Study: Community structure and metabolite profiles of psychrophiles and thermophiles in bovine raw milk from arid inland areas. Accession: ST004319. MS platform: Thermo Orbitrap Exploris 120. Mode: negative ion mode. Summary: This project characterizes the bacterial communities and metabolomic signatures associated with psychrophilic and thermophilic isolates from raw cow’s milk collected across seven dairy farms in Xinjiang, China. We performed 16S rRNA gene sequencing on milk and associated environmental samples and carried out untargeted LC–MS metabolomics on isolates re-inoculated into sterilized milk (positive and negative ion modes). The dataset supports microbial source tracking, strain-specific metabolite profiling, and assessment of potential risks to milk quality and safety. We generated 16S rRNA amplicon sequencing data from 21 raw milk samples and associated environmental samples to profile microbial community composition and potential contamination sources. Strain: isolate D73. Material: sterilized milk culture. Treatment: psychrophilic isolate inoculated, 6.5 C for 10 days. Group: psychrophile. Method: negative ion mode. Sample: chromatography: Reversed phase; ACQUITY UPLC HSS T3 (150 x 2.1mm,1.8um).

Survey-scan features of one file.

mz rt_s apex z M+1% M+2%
365.2368 380 8.1e4 - - -
947.4680 380 6.8e4 - - -
775.3624 380 3.9e4 - - -
828.1639 380 8.7e4 - - -
923.2032 380 8.1e4 - - -
179.0563 380 7.6e4 - - -
721.5116 380 5.9e4 - - -
142.9292 380 5.3e4 - - -
473.2427 380 4.8e4 - - -
621.4379 380 4.8e4 - - -
104.1252 380 3.7e4 - - -
935.1203 380 6.0e4 - - -
359.0842 380 4.8e4 - - -
648.3169 380 4.5e4 - - -
675.1128 380 4.1e4 - - -
373.0453 380 1.2e5 - - -
257.0694 380 4.5e4 - - -
138.8902 380 4.3e4 - - -
470.9964 381 8.9e4 - - -
829.1578 381 8.7e4 - - -
472.9937 381 5.0e4 - - -
747.5670 381 4.7e4 - - -
714.1298 381 7.8e4 - - -
649.1427 381 6.5e4 - - -
540.0767 381 5.5e4 - - -
744.5547 381 5.0e4 - - -
700.6097 381 5.6e4 - - -
699.1686 381 5.6e4 - - -
842.5908 381 5.4e4 - - -
960.1877 381 5.1e4 - - -
861.1018 382 1.6e5 1 35 -
779.1428 382 1.1e5 - - -
679.1978 382 1.0e5 - - -
509.1705 382 7.3e4 - - -
528.1830 382 6.0e4 - - -
821.5668 382 5.3e4 - - -
244.9857 382 4.7e4 - - -
657.1209 382 4.6e4 - - -
857.1740 382 4.4e4 - - -
987.2156 382 4.2e4 - - -
